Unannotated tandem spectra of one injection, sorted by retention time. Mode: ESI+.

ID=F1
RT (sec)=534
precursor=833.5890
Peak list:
99.0784:144
117.0900:999
175.1324:452
186.1238:256
215.1441:365
233.1741:482
244.1683:323
273.1874:227
291.2245:139
349.2559:160

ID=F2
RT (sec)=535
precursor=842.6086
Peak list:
117.0918:728
175.1318:563
233.1753:445
273.1830:221
337.1028:405
371.2411:283
839.6037:417
840.1284:268
840.9146:227
842.6111:999

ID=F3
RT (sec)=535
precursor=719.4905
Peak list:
81.0305:92
87.0476:104
99.0793:78
117.0905:89
157.1195:126
175.1344:101
716.5090:65
717.0178:169
717.5178:120
719.4960:999

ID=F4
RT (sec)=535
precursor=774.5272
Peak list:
87.0442:999
184.0780:121
200.1219:229
229.1431:192
256.1917:111
258.1590:126
337.1113:131
543.3646:90
771.5171:102
772.5594:100

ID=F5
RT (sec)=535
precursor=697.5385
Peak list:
87.0428:151
157.1222:104
175.1320:303
176.1407:126
337.1084:133
358.2881:113
414.3030:436
415.3049:188
695.5431:224
697.5412:999

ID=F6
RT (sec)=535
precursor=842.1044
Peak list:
87.0438:102
117.0890:222
175.1320:255
215.1476:142
233.1724:102
291.2161:87
337.1093:141
365.1360:91
839.6186:107
842.1057:999

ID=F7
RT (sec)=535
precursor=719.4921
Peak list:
87.0456:52
99.0800:90
117.0913:114
157.1232:77
206.1381:83
233.1749:60
717.0131:220
717.4997:66
717.5530:82
719.4933:999

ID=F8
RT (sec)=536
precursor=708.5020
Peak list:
99.0797:94
157.1242:129
206.1421:129
215.1646:85
365.1341:999
366.1375:334
704.9702:268
705.4622:163
705.9740:122
706.1459:77

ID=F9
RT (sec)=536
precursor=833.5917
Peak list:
117.0903:999
175.1320:536
186.1242:478
215.1448:351
233.1748:452
244.1663:326
273.1883:287
302.2086:295
331.2354:125
337.1059:127

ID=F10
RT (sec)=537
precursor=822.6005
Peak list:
101.0942:150
115.0741:161
117.0898:712
175.1326:776
233.1743:999
262.1942:206
337.1021:228
819.6124:204
820.5939:209
820.9042:211

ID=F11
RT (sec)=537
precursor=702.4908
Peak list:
99.0833:221
206.1423:254
365.1398:999
698.5634:231
698.9576:478
699.4659:322
699.5159:244
699.9864:400
700.4902:238
702.4914:378

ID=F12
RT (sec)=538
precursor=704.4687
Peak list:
99.0784:79
117.0953:65
157.1235:76
235.1638:115
365.1352:684
366.1402:114
371.2394:74
701.9955:154
702.4902:174
704.4706:999

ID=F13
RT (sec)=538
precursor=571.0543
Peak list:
117.0927:107
215.1472:147
244.1639:90
282.2788:113
284.2891:118
311.3153:208
312.3158:121
495.5733:86
567.5765:165
571.0552:999

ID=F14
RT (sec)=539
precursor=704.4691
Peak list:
80.9490:83
175.1386:105
337.1034:92
365.1363:999
366.1420:145
701.4871:130
701.5437:115
701.9932:236
702.4982:449
704.4692:945

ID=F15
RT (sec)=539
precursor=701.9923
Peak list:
99.0795:470
117.0884:396
157.1175:550
365.1326:777
698.4548:798
698.9503:835
699.4745:999
699.5128:660
699.9877:465
701.9893:967

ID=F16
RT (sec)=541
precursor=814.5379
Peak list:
81.0300:49
87.0429:189
117.0876:72
175.1346:41
203.1259:52
791.5215:44
811.6269:91
812.0589:402
812.5597:356
814.5373:999

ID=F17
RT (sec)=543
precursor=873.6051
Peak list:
131.0319:73
176.1368:74
350.7739:62
560.5255:60
787.0311:49
822.5759:75
870.6281:66
871.1382:180
871.6405:361
873.6053:999

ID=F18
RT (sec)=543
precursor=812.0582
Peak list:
87.0442:846
175.1290:142
203.1248:167
337.0942:142
791.5267:344
792.0449:227
792.5352:143
809.5561:150
810.0801:192
812.0593:999

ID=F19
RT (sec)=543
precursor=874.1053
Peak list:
117.0905:100
175.1320:60
706.4873:44
822.5713:57
870.6320:72
871.1270:208
871.6370:99
872.1261:65
872.5899:48
874.1087:999

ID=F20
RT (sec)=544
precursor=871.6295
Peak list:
99.0785:423
101.0723:305
117.0908:472
175.1387:486
207.1233:298
313.2011:611
365.1404:347
786.0191:284
868.6534:479
871.6283:999

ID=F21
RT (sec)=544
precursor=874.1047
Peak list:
81.0320:40
117.0896:60
175.1356:32
870.1078:37
870.6266:35
871.1295:230
871.6234:214
872.1254:111
872.5970:113
874.1053:999

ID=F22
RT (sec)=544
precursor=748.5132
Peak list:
99.0797:102
101.0934:102
117.0902:100
175.1298:121
744.8416:205
745.1804:301
745.5143:235
745.8546:105
746.5327:142
748.5123:999

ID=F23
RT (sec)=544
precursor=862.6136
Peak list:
99.0794:217
117.0908:999
175.1308:193
186.1222:152
215.1467:418
233.1673:208
234.1801:99
244.1711:217
302.2011:101
860.9086:120

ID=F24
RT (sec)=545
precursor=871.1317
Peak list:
87.0453:149
100.8905:195
117.0894:266
175.1346:367
313.1916:140
365.1351:334
587.5638:240
679.4741:172
869.6027:230
871.1240:999

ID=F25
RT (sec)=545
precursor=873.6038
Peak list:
117.0900:19
157.1084:20
545.3631:15
863.1162:21
870.6318:29
870.7077:14
871.1279:149
871.6303:158
871.9921:14
873.6029:999

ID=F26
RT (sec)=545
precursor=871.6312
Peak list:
81.0307:331
99.0781:244
117.0905:325
157.1222:168
175.1296:305
621.3950:195
786.1758:134
869.1474:235
869.6553:154
871.6248:999

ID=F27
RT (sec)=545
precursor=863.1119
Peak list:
101.0970:201
117.0901:999
175.1333:900
186.1250:394
215.1432:454
233.1731:580
244.1518:209
273.1899:317
299.7317:228
302.2069:396

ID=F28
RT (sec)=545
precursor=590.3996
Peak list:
166.0894:14
309.3283:10
310.3107:26
337.1014:10
563.3749:11
587.4266:13
587.5483:999
588.4076:12
588.5518:429
590.3948:192

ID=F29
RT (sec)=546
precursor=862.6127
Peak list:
81.0294:192
101.0949:304
117.0901:999
175.1339:541
186.1240:352
215.1454:336
233.1743:262
244.1672:432
273.1888:234
291.2146:209

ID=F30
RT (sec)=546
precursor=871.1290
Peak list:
117.0920:361
175.1329:177
186.1237:208
233.1730:195
302.2055:126
313.1971:133
389.2496:157
603.4061:151
853.5929:146
871.1257:999

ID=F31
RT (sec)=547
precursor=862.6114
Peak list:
115.0744:180
117.0909:999
175.1324:679
186.1230:243
215.1441:519
233.1746:401
244.1653:266
273.1865:330
291.2177:183
302.2096:263

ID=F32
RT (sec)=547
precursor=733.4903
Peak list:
87.0417:95
99.0791:179
117.0920:79
175.1318:114
206.1414:119
235.1622:86
264.1745:110
731.0104:179
731.5107:337
733.4897:999

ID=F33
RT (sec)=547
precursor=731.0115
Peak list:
99.0815:295
157.1234:354
337.1003:443
710.9941:354
727.4727:999
727.9769:474
728.5034:599
728.9656:295
729.0084:474
731.0160:859

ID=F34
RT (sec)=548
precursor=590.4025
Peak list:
117.0873:21
175.1303:27
186.1272:26
235.1623:23
310.3089:55
587.5496:999
588.4045:29
588.5529:495
588.8995:36
590.4004:460

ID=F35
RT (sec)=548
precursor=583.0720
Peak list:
117.0904:999
175.1316:307
186.1212:385
187.1324:371
215.1456:642
233.1788:307
273.1909:335
310.3123:621
331.2370:421
447.3081:557

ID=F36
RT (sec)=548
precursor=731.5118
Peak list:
87.0427:488
157.1207:479
206.1358:358
274.1955:327
727.4722:376
727.9686:878
728.4839:408
729.0061:659
729.4899:273
731.5200:999

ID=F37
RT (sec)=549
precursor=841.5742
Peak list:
87.0433:819
117.0907:451
337.1066:787
820.5623:341
821.0437:377
838.5985:451
839.1067:957
839.5876:474
839.9221:493
841.5815:999

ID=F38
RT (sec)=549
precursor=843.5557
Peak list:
87.0438:283
337.0985:63
820.5513:78
821.5784:51
839.5948:58
840.8925:75
841.0838:330
841.5817:627
841.9060:86
843.5610:999

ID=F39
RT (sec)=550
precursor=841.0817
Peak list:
81.0308:267
87.0431:888
189.1211:238
229.1514:255
337.1034:662
820.5675:493
821.0555:584
838.5904:350
839.2437:284
841.0800:999

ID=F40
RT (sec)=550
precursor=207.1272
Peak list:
83.0599:129
123.0798:28
124.0870:161
148.0857:321
149.0653:23
149.0881:32
165.1128:999
166.0977:286
166.1182:68
167.0977:25

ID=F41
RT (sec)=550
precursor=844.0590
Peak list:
87.0439:166
337.1049:94
820.5504:69
821.0602:86
841.0760:388
841.5777:433
841.8968:47
841.9635:49
842.0833:230
844.0589:999

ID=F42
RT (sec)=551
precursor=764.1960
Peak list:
99.0787:66
101.0695:80
117.0910:105
175.1338:71
331.2375:68
761.5910:71
761.8707:87
762.1858:134
762.5470:197
764.1931:999

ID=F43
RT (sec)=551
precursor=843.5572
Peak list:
87.0446:145
203.1287:52
229.1451:43
337.1030:60
820.5546:53
821.0665:58
839.6161:44
841.0779:323
841.5803:378
843.5587:999

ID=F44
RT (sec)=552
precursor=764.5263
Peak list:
87.0423:145
101.0690:138
117.0921:91
438.2921:88
467.3130:89
761.8553:98
762.1926:140
762.5341:223
762.8694:260
764.5285:999

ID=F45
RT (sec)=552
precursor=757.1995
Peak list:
81.0314:539
117.0906:999
233.1754:791
247.8290:836
325.2191:554
438.2899:549
447.2923:485
496.3274:510
679.4621:811
754.5267:510

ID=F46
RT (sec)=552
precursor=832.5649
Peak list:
81.0293:134
87.0440:999
117.0904:252
175.1323:148
200.1214:207
203.1267:339
229.1428:292
233.1743:121
258.1627:252
287.1801:149

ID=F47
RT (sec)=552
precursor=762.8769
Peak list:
87.0444:455
99.0787:472
101.0985:433
117.0912:605
175.1343:627
186.1211:400
244.1696:444
337.1054:438
525.3459:516
762.8697:999

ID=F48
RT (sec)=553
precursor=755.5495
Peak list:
87.0445:800
117.0916:701
157.1184:786
175.1328:652
233.1704:737
247.8313:716
389.2496:999
438.2861:701
445.2372:631
525.3568:617

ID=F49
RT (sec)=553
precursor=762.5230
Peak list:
87.0443:652
101.0721:458
157.1215:999
233.1740:576
302.2049:500
496.3335:673
759.0092:513
760.0299:500
760.5992:493
760.8702:541

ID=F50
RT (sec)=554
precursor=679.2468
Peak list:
117.0903:45
157.1261:31
337.1044:775
338.1079:158
365.0493:34
365.1353:999
366.1388:212
631.4105:43
675.9548:60
677.4063:239

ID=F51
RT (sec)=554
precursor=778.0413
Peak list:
81.0300:72
99.0798:74
117.0897:71
233.1546:75
621.8016:75
694.0037:67
775.0596:156
775.4577:69
775.5677:171
778.0361:999

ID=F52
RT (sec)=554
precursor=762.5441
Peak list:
215.1666:453
313.1949:486
337.1134:447
447.2957:631
758.5278:690
760.0472:887
760.1987:526
760.5308:999
760.8649:447
761.0405:651

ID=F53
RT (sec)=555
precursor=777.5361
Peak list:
87.0437:70
166.1256:54
175.1135:51
175.1264:70
186.1249:79
206.1398:62
372.1202:54
775.0578:143
775.5479:159
777.5360:999

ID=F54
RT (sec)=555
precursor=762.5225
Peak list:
87.0452:171
99.0802:219
101.0696:178
117.0904:330
157.1202:362
233.1744:170
679.4580:148
757.5413:147
760.5307:343
762.5120:999

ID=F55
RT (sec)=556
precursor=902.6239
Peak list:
117.0898:45
337.1118:56
734.5311:124
735.5305:49
899.2401:84
899.6625:75
900.1500:245
900.5618:44
900.6478:278
902.6224:999

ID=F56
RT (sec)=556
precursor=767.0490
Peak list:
101.0699:102
157.1194:114
763.5119:268
763.8380:137
764.0234:81
764.1902:969
764.5270:999
764.8585:588
765.1913:405
765.5342:140

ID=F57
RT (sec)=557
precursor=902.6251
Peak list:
117.0907:50
175.1341:32
587.5435:39
734.5386:45
815.5725:35
899.1526:37
899.6234:44
900.1474:199
900.6457:222
902.6232:999

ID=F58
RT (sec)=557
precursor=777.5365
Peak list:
81.0323:64
99.0814:133
115.0763:94
117.0934:64
233.1755:89
337.1009:69
773.5226:66
775.0490:143
775.5609:246
777.5367:999

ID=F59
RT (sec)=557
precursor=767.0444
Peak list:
157.1232:147
763.0168:112
763.5211:239
763.8462:112
764.0154:124
764.1912:854
764.5257:999
764.8602:638
765.1957:403
765.5282:247

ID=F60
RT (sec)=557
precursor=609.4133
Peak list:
87.0440:108
115.0736:116
117.0913:166
123.0778:98
215.1447:108
302.1972:102
387.2334:94
606.3918:114
607.4946:114
609.4139:999

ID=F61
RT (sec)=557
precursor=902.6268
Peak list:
117.0935:25
186.1268:28
233.1707:31
244.1678:30
302.2114:24
899.1275:36
899.6357:61
900.1483:207
900.6516:199
902.6246:999

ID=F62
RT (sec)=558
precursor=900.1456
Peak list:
81.0316:184
117.0936:426
175.1317:430
233.1818:239
337.3286:167
587.5428:184
735.4800:184
896.1073:177
898.1775:228
900.1489:999

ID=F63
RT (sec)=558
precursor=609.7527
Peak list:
117.0912:71
175.1338:84
215.1438:48
244.1673:79
273.1862:64
291.2150:62
389.2503:45
607.4059:41
607.7817:46
609.7527:999

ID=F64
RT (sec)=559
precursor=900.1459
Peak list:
115.0750:159
117.0923:458
175.1305:423
233.1756:313
273.1861:211
389.2568:200
563.3691:182
621.4175:209
897.6643:209
900.1533:999

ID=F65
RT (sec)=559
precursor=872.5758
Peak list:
87.0450:116
115.0749:72
117.0938:89
175.1303:65
365.1359:64
849.6097:58
850.0931:75
870.1021:280
870.6037:205
872.5825:999

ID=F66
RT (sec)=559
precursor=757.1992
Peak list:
99.0795:946
117.0904:999
157.1242:890
175.1315:659
233.1777:473
380.2480:506
438.2856:516
447.2915:659
467.3091:519
679.4509:522

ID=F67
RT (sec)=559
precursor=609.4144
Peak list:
81.0292:56
117.0893:50
157.1070:36
175.1335:44
186.1252:60
215.1439:109
233.1728:78
247.8262:37
302.2059:55
609.4137:999

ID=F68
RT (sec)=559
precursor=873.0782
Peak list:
87.0435:240
207.1235:102
229.1501:52
337.1037:74
849.5651:88
850.0771:111
870.1052:261
870.6057:190
871.1133:272
873.0817:999

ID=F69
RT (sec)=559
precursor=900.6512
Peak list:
115.0764:116
117.0905:239
233.1740:254
331.2333:97
337.1000:106
389.2503:190
621.4290:96
898.6625:129
899.1392:129
900.6429:999

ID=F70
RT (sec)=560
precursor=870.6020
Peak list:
87.0430:803
101.0985:181
117.0904:288
203.1254:257
207.1250:221
365.1310:254
707.4944:181
850.0901:383
867.6097:224
870.6015:999

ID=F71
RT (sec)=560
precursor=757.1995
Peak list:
99.0794:583
117.0906:999
248.1667:549
438.2859:450
447.2934:425
496.3270:514
505.3364:434
554.3735:441
679.4781:425
737.5045:564

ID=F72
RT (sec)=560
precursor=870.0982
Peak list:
87.0443:465
207.1228:141
337.1051:141
365.1374:143
821.0480:128
849.5806:354
850.0840:321
850.5734:283
867.6394:190
870.0976:999

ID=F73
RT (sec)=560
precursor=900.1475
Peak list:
117.0908:335
118.0918:152
175.1287:251
337.1013:140
505.3362:168
563.3749:269
841.2416:134
853.5903:173
898.1638:142
900.1494:999

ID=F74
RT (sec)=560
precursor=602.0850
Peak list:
99.0783:348
117.0920:999
175.1272:500
215.1436:455
233.1723:517
244.1663:567
247.8302:528
273.1858:337
599.0467:337
600.4064:337

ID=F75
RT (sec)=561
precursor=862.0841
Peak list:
87.0430:999
117.0895:488
145.0819:168
200.1224:476
203.1263:757
215.1466:155
229.1423:341
233.1742:141
258.1631:263
342.7677:168

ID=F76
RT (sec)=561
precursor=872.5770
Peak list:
81.0296:32
87.0446:116
101.0935:36
207.1277:31
287.6866:29
849.5705:49
850.0657:63
870.1006:383
870.6013:311
872.5802:999

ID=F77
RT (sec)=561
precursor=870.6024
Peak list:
87.0429:810
117.0897:357
365.1423:293
399.2341:213
820.5734:242
849.5673:724
850.0800:698
867.6225:392
868.1354:200
870.5986:999

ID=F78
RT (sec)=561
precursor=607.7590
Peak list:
81.0306:683
99.0794:657
117.0896:723
175.1317:999
215.1469:999
235.1626:683
244.1660:697
447.2854:749
605.4156:933
605.5205:828

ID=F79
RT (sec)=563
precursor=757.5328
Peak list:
117.0902:999
157.1233:467
175.1321:487
233.1754:448
389.2494:440
438.7888:519
447.2933:502
467.2997:410
496.3317:596
525.3500:472

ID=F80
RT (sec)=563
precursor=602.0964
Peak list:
99.0790:632
117.0884:746
175.1318:735
186.1201:999
228.8178:941
254.1814:735
255.1642:781
445.2742:723
505.3280:792
599.3836:666

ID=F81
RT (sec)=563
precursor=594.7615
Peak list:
87.0425:391
90.9779:228
117.0912:999
186.1242:286
233.1695:213
258.0972:217
273.1917:201
291.2185:221
310.3096:689
389.2497:244

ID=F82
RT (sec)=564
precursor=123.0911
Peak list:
121.9640:38
123.0918:999

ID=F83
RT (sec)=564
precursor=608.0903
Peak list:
101.0684:551
117.0908:850
215.1484:607
247.8320:999
282.2814:681
505.3367:635
563.3784:504
604.4241:588
605.4170:719
606.4254:616

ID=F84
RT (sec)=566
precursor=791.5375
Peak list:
117.0878:106
175.1324:148
206.1382:189
337.1021:130
429.2885:105
768.5574:116
787.5541:149
789.0529:270
789.5603:457
791.5317:999

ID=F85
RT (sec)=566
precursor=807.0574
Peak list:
115.0752:110
157.1211:138
337.0949:79
795.5695:78
803.6191:118
804.0837:164
804.5907:198
805.0571:83
805.5488:105
807.0581:999

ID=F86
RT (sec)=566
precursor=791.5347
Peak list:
99.0800:215
157.1208:178
206.1439:98
215.1633:131
769.0528:133
769.5378:106
787.5807:98
789.0587:282
789.5527:369
791.5296:999

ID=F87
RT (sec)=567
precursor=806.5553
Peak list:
87.0449:99
101.0691:107
115.0817:124
117.0888:175
337.0995:134
661.4429:122
802.6221:111
804.0819:171
804.5820:211
806.5529:999

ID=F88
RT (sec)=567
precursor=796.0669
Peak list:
99.0785:291
157.1217:280
206.1429:259
264.1828:234
747.4886:249
792.0374:999
792.5277:776
793.0329:374
793.4982:916
794.4919:431

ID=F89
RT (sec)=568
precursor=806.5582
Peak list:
117.1000:47
157.1218:70
177.1171:50
215.1478:42
299.7342:38
337.0961:48
802.6075:76
804.0654:36
804.5763:160
806.5587:999

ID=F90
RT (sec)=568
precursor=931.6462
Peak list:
115.0743:106
117.0874:89
233.1715:109
338.1173:73
447.3301:84
844.0647:76
928.1555:76
929.1725:269
929.6898:152
931.6466:999

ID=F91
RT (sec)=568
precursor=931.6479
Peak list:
81.0327:47
115.0763:42
117.0909:80
175.1309:50
439.2980:45
844.5931:53
928.1479:73
929.1592:192
929.6631:127
931.6505:999

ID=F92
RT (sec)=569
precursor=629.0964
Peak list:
87.0437:49
117.0903:93
186.1184:62
190.8972:83
233.1768:75
248.1697:90
351.7315:56
464.3035:54
626.4176:82
629.0975:999

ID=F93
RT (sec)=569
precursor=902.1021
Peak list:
87.0439:116
337.1068:38
878.5963:66
879.1033:49
899.1201:247
899.2751:53
899.6194:291
899.9474:41
900.1329:189
902.1046:999

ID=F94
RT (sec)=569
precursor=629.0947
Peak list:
99.0891:36
101.0951:39
117.0912:110
190.9020:75
247.0034:32
262.1978:32
363.9155:34
486.0370:40
627.4496:60
629.0919:999

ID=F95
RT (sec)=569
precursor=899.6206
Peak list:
87.0422:397
203.1286:290
533.3190:148
823.5328:159
841.9119:266
878.5975:241
879.1073:350
896.6290:183
897.6614:216
899.6193:999

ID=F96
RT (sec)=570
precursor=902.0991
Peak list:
87.0441:104
337.1032:35
878.5944:58
879.0899:55
879.6024:40
898.9471:37
899.1262:295
899.6260:375
900.1237:248
902.1005:999

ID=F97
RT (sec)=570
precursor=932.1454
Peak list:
117.0887:42
175.1272:44
233.1765:27
291.2197:26
737.4989:24
929.1682:133
929.6776:116
930.1731:62
930.6341:130
932.1493:999

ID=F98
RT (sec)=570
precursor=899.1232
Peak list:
87.0432:999
117.0902:176
175.1314:217
878.5898:224
879.1022:245
879.6022:223
895.6252:162
896.6376:326
897.1396:212
899.1294:966

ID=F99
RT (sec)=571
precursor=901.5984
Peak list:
87.0436:135
200.1246:23
203.1252:40
878.6094:34
879.0928:49
879.6011:45
897.6448:35
899.1235:293
899.6224:364
901.5996:999

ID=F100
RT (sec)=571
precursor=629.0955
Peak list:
117.0917:114
186.1249:104
233.1705:65
244.1653:60
247.8310:48
291.2183:51
331.2112:41
389.2534:36
429.2766:45
629.0956:999

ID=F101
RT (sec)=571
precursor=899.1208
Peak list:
87.0430:542
337.1064:215
841.9265:137
849.5649:219
878.5963:254
879.0949:324
879.5869:224
897.0712:154
897.1464:269
899.1219:999

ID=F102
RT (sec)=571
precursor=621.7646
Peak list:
87.0437:112
117.0936:242
175.1307:115
186.1228:157
496.3303:110
573.3696:189
618.7415:127
619.0919:119
619.3682:999
619.4312:445

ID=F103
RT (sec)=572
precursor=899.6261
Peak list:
87.0435:433
203.1265:129
841.9064:67
878.6008:182
879.0995:162
879.5914:75
880.0928:68
896.6518:134
897.1514:189
899.6237:999

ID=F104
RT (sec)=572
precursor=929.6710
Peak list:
99.0814:151
117.0934:214
175.1329:243
233.1726:160
273.1861:158
679.4557:171
844.0439:214
911.6299:146
927.1917:247
929.6730:999

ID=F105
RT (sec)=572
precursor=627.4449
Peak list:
117.0871:999
186.1270:931
190.9026:434
215.1419:664
244.1644:534
273.1882:379
331.2285:410
371.2409:385
625.4061:397
627.4410:403

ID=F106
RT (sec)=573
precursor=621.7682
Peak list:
117.0925:430
175.1334:309
186.1259:466
215.1472:215
233.1753:248
573.3575:317
618.4313:201
618.7471:215
619.3649:999
619.4391:428

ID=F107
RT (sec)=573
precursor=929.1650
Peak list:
81.0326:151
99.0823:201
117.0889:359
175.1361:144
186.1260:153
233.1774:171
447.2979:158
677.4469:171
926.6895:142
929.1658:999

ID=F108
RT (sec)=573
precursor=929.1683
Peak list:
99.0796:126
117.0901:215
175.1329:336
389.2531:107
445.2679:130
505.3373:143
853.5989:101
926.6937:175
927.1920:270
929.1664:999

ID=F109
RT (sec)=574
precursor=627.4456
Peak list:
117.0909:999
186.1228:811
228.8142:402
273.1883:855
302.2034:515
389.2524:408
417.2552:346
499.3754:364
505.3235:358
621.4205:358

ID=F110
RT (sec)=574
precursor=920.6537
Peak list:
101.0946:443
117.0920:666
175.1311:999
186.1250:380
233.1721:575
244.1635:443
447.2902:459
677.9752:402
789.9839:578
916.6232:506

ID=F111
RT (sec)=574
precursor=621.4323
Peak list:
117.0906:251
175.1335:234
233.1719:171
248.1700:146
322.2021:195
525.3517:156
618.4567:150
618.7475:272
619.3661:999
619.4306:467

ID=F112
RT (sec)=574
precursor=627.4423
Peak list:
81.0309:824
117.0886:999
175.1311:542
186.1227:421
191.9042:430
215.1443:443
233.1795:493
244.1628:457
325.2208:600
625.3846:461

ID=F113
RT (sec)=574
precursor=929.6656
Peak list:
81.0301:160
117.0932:174
175.1285:343
233.1755:283
621.4296:210
853.5930:181
912.6307:236
927.1824:165
928.1414:217
929.6681:999

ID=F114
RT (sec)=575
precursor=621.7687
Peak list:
117.0899:356
175.1353:186
186.1252:131
233.1759:225
273.1868:364
313.1968:131
389.2469:197
447.2897:208
619.3675:999
619.4360:416

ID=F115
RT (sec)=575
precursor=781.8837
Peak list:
81.0281:598
87.0438:777
99.0765:660
117.0869:509
157.1224:464
233.1747:848
331.2222:571
338.1087:517
779.5237:999
779.9059:669

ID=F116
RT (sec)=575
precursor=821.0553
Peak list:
190.9076:114
233.1765:198
337.0998:143
764.1998:332
764.5261:308
764.8503:328
818.0856:299
818.5728:282
819.0705:207
821.0602:999

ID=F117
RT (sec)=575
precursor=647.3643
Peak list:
87.0472:40
176.1427:30
336.1407:19
337.1028:999
338.1052:96
444.2737:20
499.3459:20
644.4469:26
645.4986:41
647.3641:401

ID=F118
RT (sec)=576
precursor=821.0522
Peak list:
117.0914:160
157.1202:133
175.1335:125
764.2000:218
764.5237:222
764.8646:164
798.0540:153
818.0744:211
818.5680:296
821.0613:999

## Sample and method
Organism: Homo sapiens
Instrument: maXis
Material: feces
Project: Danone fermentation study
